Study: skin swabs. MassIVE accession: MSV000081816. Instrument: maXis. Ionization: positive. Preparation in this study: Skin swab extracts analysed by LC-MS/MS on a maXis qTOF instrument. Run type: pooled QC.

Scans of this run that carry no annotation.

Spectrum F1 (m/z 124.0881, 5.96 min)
strong (>30%): 124.0867
medium (5-30%): 114.9639

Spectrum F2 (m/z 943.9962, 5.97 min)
strong (>30%): 943.9905
medium (5-30%): 227.0947 371.1648 390.0686 401.9545 551.8157 564.7173 604.0197 624.8909 658.9055 662.7416 738.2176 758.7830 838.4999

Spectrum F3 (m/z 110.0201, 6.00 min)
strong (>30%): 87.0070 89.5102 90.5061 98.5131 110.0194
medium (5-30%): 97.1792 102.4910
weak (<5%): 99.5094

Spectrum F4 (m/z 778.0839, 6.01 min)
strong (>30%): 693.9907
medium (5-30%): 245.9310 287.1530 297.9186 320.7133 367.9616 410.9485 446.6695 449.9696 695.0023 719.1760 736.0363 737.0259 778.0890

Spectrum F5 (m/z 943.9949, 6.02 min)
strong (>30%): 943.9850
medium (5-30%): 158.9178 267.1942 388.0790 412.7218 611.5244 635.5376 749.4355 761.0350 804.8762 821.9111 838.4359 847.4530 886.6914

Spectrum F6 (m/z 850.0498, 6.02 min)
strong (>30%): 807.9998
medium (5-30%): 155.9941 198.1031 236.9607 245.9382 247.0047 248.9145 331.0394 359.9439 543.9772 675.9775 724.7520 809.0258 850.0451

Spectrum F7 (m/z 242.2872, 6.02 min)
strong (>30%): 182.1241 223.1392 225.2259

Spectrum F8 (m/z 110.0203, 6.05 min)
strong (>30%): 98.5114 99.5122 110.0212
medium (5-30%): 89.5052 99.9470

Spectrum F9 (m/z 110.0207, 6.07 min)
strong (>30%): 110.0232
weak (<5%): 90.0579

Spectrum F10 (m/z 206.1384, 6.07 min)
strong (>30%): 206.0798 206.1384

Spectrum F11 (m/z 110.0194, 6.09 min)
strong (>30%): 87.0053 89.5055 98.5123
medium (5-30%): 90.0089 99.9477

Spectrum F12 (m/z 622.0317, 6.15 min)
strong (>30%): 622.0294
medium (5-30%): 245.9306 254.9258 269.9395 329.9599 477.9900 558.0170
weak (<5%): 271.9256 312.9384 367.0342 381.1441 434.0412 435.1053 540.9830

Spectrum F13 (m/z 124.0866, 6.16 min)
strong (>30%): 124.0868
medium (5-30%): 107.0620 114.9452 115.9158

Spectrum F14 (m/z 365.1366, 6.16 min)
strong (>30%): 365.1396
medium (5-30%): 98.9873 132.9833 199.1116 312.7797 342.2413

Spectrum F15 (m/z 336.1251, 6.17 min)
strong (>30%): 161.0773 272.8793 308.0867
medium (5-30%): 286.3106

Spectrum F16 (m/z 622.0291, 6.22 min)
strong (>30%): 622.0297
medium (5-30%): 167.9437 248.9127 267.9354 289.9467 311.9475 371.9644 411.9780 477.9877 558.0130
weak (<5%): 133.0850 243.9393 291.9507 478.0284

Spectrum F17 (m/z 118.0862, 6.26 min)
strong (>30%): 118.0881
medium (5-30%): 108.9150

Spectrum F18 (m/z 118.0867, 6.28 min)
strong (>30%): 118.0868
medium (5-30%): 117.9533 118.1231
weak (<5%): 118.4029 118.5362

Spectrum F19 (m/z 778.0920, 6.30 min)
strong (>30%): 514.0315 561.9713 693.9872 736.0331
medium (5-30%): 207.9219 322.7368 337.9396 357.9487 561.2078 579.9737 595.9685 734.0064 737.0504 738.0580

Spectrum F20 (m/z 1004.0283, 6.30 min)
strong (>30%): 943.9783
medium (5-30%): 172.0556 226.1064 258.8145 382.9881 489.8064 594.3309 601.0839 628.7258 646.2033 803.1619 896.0572 943.9166 987.9582

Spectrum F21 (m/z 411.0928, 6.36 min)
strong (>30%): 411.0974
medium (5-30%): 84.0528 105.0778 125.0958 224.0816 235.9309 264.8864 275.1618 282.0474 291.0427 311.2498 326.7283 328.7827 370.2024

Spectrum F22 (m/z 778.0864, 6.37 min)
strong (>30%): 693.9943
medium (5-30%): 224.9176 225.9264 258.8146 289.9456 300.7744 360.0091 409.9363 501.9473 507.8428 523.4265 581.9711 657.3912 736.0593

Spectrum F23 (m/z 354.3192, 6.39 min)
strong (>30%): 331.3104 354.3163
medium (5-30%): 87.0123 113.0782 200.9698 228.1160 228.8202 246.2394 285.1772 296.2744 313.2995 332.3074

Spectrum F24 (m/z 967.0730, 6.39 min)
strong (>30%): 922.0122
medium (5-30%): 226.1039 228.9120 249.0087 350.9655 387.7992 389.8266 416.7904 677.9843 765.8196 921.9274 923.0059 923.9996 946.9943

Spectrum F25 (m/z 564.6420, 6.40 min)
strong (>30%): 564.6487
medium (5-30%): 208.8168 231.7674 244.0001 271.1372 341.9893 361.3137 428.3939 458.7295 517.9028 524.7812 528.0261 530.1377 562.1883

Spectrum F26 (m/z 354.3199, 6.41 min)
strong (>30%): 331.3075 354.3168
medium (5-30%): 78.0051 101.0322 120.0474 125.0785 228.1143 248.8126 306.0287 313.2894 331.8851 338.3174 352.3702
weak (<5%): 273.2802

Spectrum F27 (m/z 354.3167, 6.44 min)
strong (>30%): 313.2907 331.3077 354.3174
medium (5-30%): 80.9484 101.0699 195.2139 254.2966 295.0479 311.8115 314.7509 332.3089

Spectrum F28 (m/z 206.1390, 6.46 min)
strong (>30%): 206.1351
medium (5-30%): 126.9729

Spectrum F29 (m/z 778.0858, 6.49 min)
strong (>30%): 693.9947
medium (5-30%): 212.0798 212.9101 268.7771 321.2355 357.9518 370.7319 432.2549 555.0018 561.9935 569.8515 685.0328 736.0306 737.9464

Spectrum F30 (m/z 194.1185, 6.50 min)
strong (>30%): 194.1192
medium (5-30%): 111.0532 153.0493 169.9523

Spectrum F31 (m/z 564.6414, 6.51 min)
strong (>30%): 564.6392
medium (5-30%): 126.0368 198.8683 263.1726 305.1646 344.2291 375.9710 393.8865 397.9673 505.9386 517.9601
weak (<5%): 505.9672

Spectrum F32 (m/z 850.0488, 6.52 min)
strong (>30%): 808.0013 809.0021 850.0415
medium (5-30%): 164.9592 227.9224 267.0478 299.9404 337.9423 339.9441 392.8509 656.9928 675.9758 809.9944 831.4250

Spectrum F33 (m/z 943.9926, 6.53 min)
strong (>30%): 943.9955
medium (5-30%): 150.0484 233.2195 364.2577 561.7928 698.0342 722.9860 733.3455 756.9998 769.6940 859.1901 864.0515 888.9365 906.9819

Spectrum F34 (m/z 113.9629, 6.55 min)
strong (>30%): 113.9627
medium (5-30%): 113.0696 114.0900

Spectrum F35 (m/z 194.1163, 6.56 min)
strong (>30%): 194.1177
medium (5-30%): 135.0450 161.1328 169.9808

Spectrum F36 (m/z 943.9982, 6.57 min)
strong (>30%): 944.0003
medium (5-30%): 272.8136 368.9278 449.6918 736.4973 779.3992 810.6497 822.0333 833.3651 861.6073 905.0468 910.1050 919.3862
weak (<5%): 736.2249

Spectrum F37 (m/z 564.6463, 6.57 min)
strong (>30%): 564.6485
medium (5-30%): 212.0556 239.9882 313.1244 340.2540 398.1107 438.0684 442.9092 525.6056
weak (<5%): 503.7121

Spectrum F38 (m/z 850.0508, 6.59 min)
strong (>30%): 807.9971 809.0053 850.0456
medium (5-30%): 319.9300 328.9755 343.9983 409.9502 434.3298 543.9656 563.9738 655.9765 695.9695 789.0013 810.0022

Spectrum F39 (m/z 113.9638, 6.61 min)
strong (>30%): 93.5032 113.9625
medium (5-30%): 86.4596

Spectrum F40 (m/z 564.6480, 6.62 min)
strong (>30%): 564.6475
medium (5-30%): 185.9773 274.1583 337.7756 366.2901 371.7553 373.2843 380.9796 407.9047 416.9575 426.8725 466.7020 543.0143 547.3594

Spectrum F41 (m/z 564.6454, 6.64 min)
strong (>30%): 564.6442
medium (5-30%): 207.9920 311.8929 561.3928
weak (<5%): 256.1159 263.1704 309.2688 378.7024 433.2851 458.8102 469.7697 483.8228 492.6729 549.6597

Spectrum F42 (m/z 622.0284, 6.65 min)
strong (>30%): 622.0302
medium (5-30%): 184.0750 226.9329 269.9370 270.9182 311.9488 329.9663 334.9384 461.0474 478.9937 540.0120
weak (<5%): 221.1188 247.9418 557.9893

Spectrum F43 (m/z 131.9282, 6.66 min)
strong (>30%): 99.5127 100.5109 121.5170
medium (5-30%): 112.7439 113.9630

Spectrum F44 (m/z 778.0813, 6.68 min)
strong (>30%): 139.0484 693.9927 724.1315 736.0475
medium (5-30%): 175.9910 214.9633 308.7540 315.0674 346.7997 383.2030 409.9544 469.9600 541.9656 662.0682

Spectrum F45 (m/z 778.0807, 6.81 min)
strong (>30%): 693.9816 778.0867
medium (5-30%): 125.0692 212.9901 240.2291 339.2788 409.2569 419.9873 573.0293 609.8611 694.9977 736.0319 736.1177 736.8728

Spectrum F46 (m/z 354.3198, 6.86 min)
strong (>30%): 97.0519 111.0642 313.2915 331.3046 332.3087
medium (5-30%): 99.0603 113.0763 147.0830 211.1867 217.2004 217.9294 230.0198 248.8163 314.3089

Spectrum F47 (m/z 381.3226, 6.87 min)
strong (>30%): 140.9101 203.8617 277.1089 347.2766 363.1938 378.8678

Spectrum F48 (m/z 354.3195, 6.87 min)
strong (>30%): 331.3010 354.3217
medium (5-30%): 77.0052 97.0462 101.0408 111.0620 127.0911 155.1252 156.0941 294.8644 295.2882 296.2792 332.3093 336.2992

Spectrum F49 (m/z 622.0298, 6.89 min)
strong (>30%): 622.0302
medium (5-30%): 224.8987 227.9440 249.9368 369.3686 373.2220 413.9829 539.9999 558.0150
weak (<5%): 228.1283 274.8852 415.9835 435.1671 578.7585

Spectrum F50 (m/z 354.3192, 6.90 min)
strong (>30%): 331.3043 354.3187
medium (5-30%): 102.0416 117.0719 227.1800 257.2223 295.2861 313.2440 313.2913 313.3320 315.1928 319.2364 332.3051 333.3223

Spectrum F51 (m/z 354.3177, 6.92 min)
strong (>30%): 331.3055 354.3172
medium (5-30%): 75.0152 117.0708 142.0713 145.1096 167.1130 191.1412 276.2081 313.2940 332.3069 352.1707 352.3235 352.3612

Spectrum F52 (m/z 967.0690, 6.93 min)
strong (>30%): 922.0024 923.0096
medium (5-30%): 229.1226 233.0913 241.1947 256.8288 414.8575 564.9623 677.9781 725.9302 736.8722 790.0112 922.9549 924.0168

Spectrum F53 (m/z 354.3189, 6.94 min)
strong (>30%): 313.2899 331.3002 332.3049 354.3156
medium (5-30%): 100.0630 113.0824 117.0764 147.0768 207.2044 216.9419 262.1656 317.2435 319.9333 352.3616

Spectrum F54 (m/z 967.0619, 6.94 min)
strong (>30%): 922.0092
medium (5-30%): 241.1037 283.1833 343.1306 380.0210 420.9322 434.9589 438.8948 453.9352 499.0327 629.7861 647.4970 923.0327 965.5417

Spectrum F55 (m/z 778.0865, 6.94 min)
strong (>30%): 693.9933
medium (5-30%): 190.0235 225.9301 254.8227 322.7389 325.9971 449.9451 457.3177 529.6635 579.9696 736.0485 737.0436 754.9792 778.0897

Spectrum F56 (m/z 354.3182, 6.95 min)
strong (>30%): 331.3032 354.3171
medium (5-30%): 75.0267 99.0624 101.0414 129.0750 135.0805 196.8664 313.2881 314.2855 332.2929 336.3135
weak (<5%): 171.0657 352.3568

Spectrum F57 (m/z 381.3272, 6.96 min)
strong (>30%): 381.3314
medium (5-30%): 190.1674 191.0860 210.8564 273.1133 297.2072 321.2255 342.1223

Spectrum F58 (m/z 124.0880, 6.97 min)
strong (>30%): 124.0885
medium (5-30%): 115.9630

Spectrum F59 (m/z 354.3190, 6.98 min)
strong (>30%): 331.3033 332.3083 354.3217
medium (5-30%): 99.0606 101.0417 129.0850 158.9703 205.1055 212.1730 295.2733 313.2867 314.2888 333.3100 352.3568

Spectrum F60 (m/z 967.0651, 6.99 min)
strong (>30%): 922.0096
medium (5-30%): 153.0902 250.9134 261.0833 359.1058 360.1993 404.0266 564.9548 677.9677 725.1378 789.9692 922.3408 923.0333 964.2684

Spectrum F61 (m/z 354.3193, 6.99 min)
strong (>30%): 313.2892 331.3042 332.3025 354.3165
medium (5-30%): 80.9495 101.0512 116.0605 127.1017 128.0921 145.1058 228.1182 235.2450 279.0512 314.2800

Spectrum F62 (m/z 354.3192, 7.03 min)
strong (>30%): 331.3049 354.3183
medium (5-30%): 97.0912 99.0628 113.0811 275.2385 295.2854 308.2978 313.2894 331.7698 332.3036 333.3055 334.2817 352.3575

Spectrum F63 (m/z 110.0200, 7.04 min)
strong (>30%): 77.9983 89.0075 110.0215

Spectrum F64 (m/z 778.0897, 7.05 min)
strong (>30%): 693.9922
medium (5-30%): 82.9450 239.9607 244.9244 297.9286 374.7381 452.9581 521.9664 561.9744 679.6616 731.9535 736.0673 768.9147 774.8631

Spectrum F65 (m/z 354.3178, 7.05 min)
strong (>30%): 331.3016 354.3211
medium (5-30%): 75.0249 99.1165 113.0775 115.0603 138.0701 197.0979 230.1851 261.2247 267.2488 280.2343 313.2943 332.3006

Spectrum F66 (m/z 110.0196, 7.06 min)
strong (>30%): 87.0012 88.0041 98.0175 99.0114 100.0146 110.0196
medium (5-30%): 90.9542 101.1201

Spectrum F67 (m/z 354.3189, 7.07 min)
strong (>30%): 313.2917 331.3013 354.3187
medium (5-30%): 76.0755 101.0437 103.0349 127.0926 259.2009 272.8832 295.2808 310.3511 331.2656 332.2766 333.3014

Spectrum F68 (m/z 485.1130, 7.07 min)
strong (>30%): 485.1122
medium (5-30%): 174.1078 225.0593
weak (<5%): 233.1840 239.0958 240.9457 241.8293 282.0429 300.0333 353.2578 358.0771 392.6925 429.1917 483.3022

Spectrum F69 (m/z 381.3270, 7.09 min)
strong (>30%): 381.3284
medium (5-30%): 228.1267 279.2244 292.0674 321.1340 340.7271 379.3794

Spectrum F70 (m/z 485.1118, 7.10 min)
strong (>30%): 485.1132
medium (5-30%): 209.0478 228.0814 283.1907 284.0554 318.8835 362.1546 367.8745 395.7029 455.2030 460.8841 464.1910 465.1915 465.2610

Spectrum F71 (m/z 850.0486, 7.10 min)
strong (>30%): 808.0011 850.0464
medium (5-30%): 248.9127 250.8976 299.9268 324.1168 411.9236 431.9423 543.9544 655.9315 676.9821 771.9036 808.0996 809.0165

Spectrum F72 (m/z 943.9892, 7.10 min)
strong (>30%): 943.9948
medium (5-30%): 227.1043 308.7556 456.8058 517.5895 535.0458 623.7925 644.8403 669.9150 702.0063 831.2148 848.6941 871.6330 883.2025

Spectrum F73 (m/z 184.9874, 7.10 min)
strong (>30%): 99.9710 101.9501 115.9648
medium (5-30%): 138.1277 143.9620 153.9585

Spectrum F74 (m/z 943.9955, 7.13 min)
strong (>30%): 943.9886
medium (5-30%): 133.0992 140.0628 295.0064 331.1121 337.7834 601.5621 602.5463 641.4166 645.6888 728.4403 734.4143 824.6107 942.2158

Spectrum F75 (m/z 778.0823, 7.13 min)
strong (>30%): 226.9259 252.8098 369.0752 668.9657 693.9893 778.0856
medium (5-30%): 164.9566 254.8236 460.0029 468.6823 479.8759 480.0109 562.8877 694.0887

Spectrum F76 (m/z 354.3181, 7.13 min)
strong (>30%): 331.2998 354.3198
medium (5-30%): 99.0620 113.0775 115.0596 261.2291 295.2881 296.2719 313.3056 314.2844 332.3051 336.2569 338.3437 352.3080

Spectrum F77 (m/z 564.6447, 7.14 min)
strong (>30%): 564.6430
weak (<5%): 182.0581 196.8609 204.0901 208.0859 315.1677 328.7729 371.1826 408.8971 505.4438 508.9712 523.7487 527.9051 558.9617

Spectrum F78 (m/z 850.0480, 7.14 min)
strong (>30%): 808.0076
medium (5-30%): 170.9978 228.9300 297.9297 337.1019 388.9717 413.9358 431.9408 440.0045 583.9841 675.9802 808.0748 809.0142 850.0532

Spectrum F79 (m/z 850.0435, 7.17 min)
strong (>30%): 808.0112 809.0050 850.0444
medium (5-30%): 210.9139 318.9376 319.9310 357.9489 359.9390 400.8781 450.2964 471.9751 675.9836 765.6566 791.0200

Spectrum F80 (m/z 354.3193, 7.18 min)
strong (>30%): 331.3033 354.3191
medium (5-30%): 99.0681 103.0357 117.0728 133.9867 155.1006 227.2141 313.2930 314.2894 321.8792 332.3029 336.3113 338.3703

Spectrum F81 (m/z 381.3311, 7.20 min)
strong (>30%): 381.3258
medium (5-30%): 101.0678 172.9535 173.1553 196.9070 207.2073 234.0136 257.1429 293.8850 296.0369 318.8689 328.7328 357.8409 363.3266

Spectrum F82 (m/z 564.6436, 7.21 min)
strong (>30%): 564.6420
weak (<5%): 129.0530 140.0660 212.9046 228.1144 242.0452 313.0671 451.7765 500.9877 513.4859 523.1051 527.8071 546.2244 562.4348

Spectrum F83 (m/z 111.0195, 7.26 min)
strong (>30%): 90.0131 98.0074 100.0116 101.0745 111.0210
medium (5-30%): 83.9959 100.0316

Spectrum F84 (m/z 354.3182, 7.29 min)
strong (>30%): 331.3046 354.3193
medium (5-30%): 77.0049 99.0663 101.0434 104.0793 135.0858 219.1735 246.2279 296.2942 313.2907 314.2895 332.3072 338.3464

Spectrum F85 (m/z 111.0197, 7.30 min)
strong (>30%): 77.9996 82.9953 109.0203 111.0223
medium (5-30%): 87.0038

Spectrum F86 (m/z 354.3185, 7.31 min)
strong (>30%): 331.3039 354.3166
medium (5-30%): 85.1022 139.0823 140.0695 158.1051 186.9320 251.2713 295.2809 295.3033 313.2961 330.3207 332.3062 336.2986

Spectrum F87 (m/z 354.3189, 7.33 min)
strong (>30%): 313.2914 331.3061 332.3072 354.3185
medium (5-30%): 75.0247 97.0501 101.0434 115.0567 117.0711 127.0895 147.0811 228.1699 270.1303 295.2858

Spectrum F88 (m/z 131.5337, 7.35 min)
strong (>30%): 90.9038 96.0607 98.9608 110.0097 111.0243 117.9602

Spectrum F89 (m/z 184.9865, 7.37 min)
strong (>30%): 143.9585
medium (5-30%): 98.9649 130.9480 141.9575 144.0140 144.9623
weak (<5%): 118.0636

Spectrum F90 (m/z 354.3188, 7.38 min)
strong (>30%): 354.3194
medium (5-30%): 85.0568 99.0602 178.0813 313.2907 314.2924 331.3064 332.3043 333.2991
weak (<5%): 112.0632 113.1336 157.1070 260.2423 336.3005

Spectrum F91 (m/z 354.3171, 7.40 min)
strong (>30%): 331.3057 354.3181
medium (5-30%): 99.0602 101.0409 113.0781 115.0592 132.0897 222.9758 295.2833 313.2928 332.3062 335.2666 336.2992
weak (<5%): 337.3127
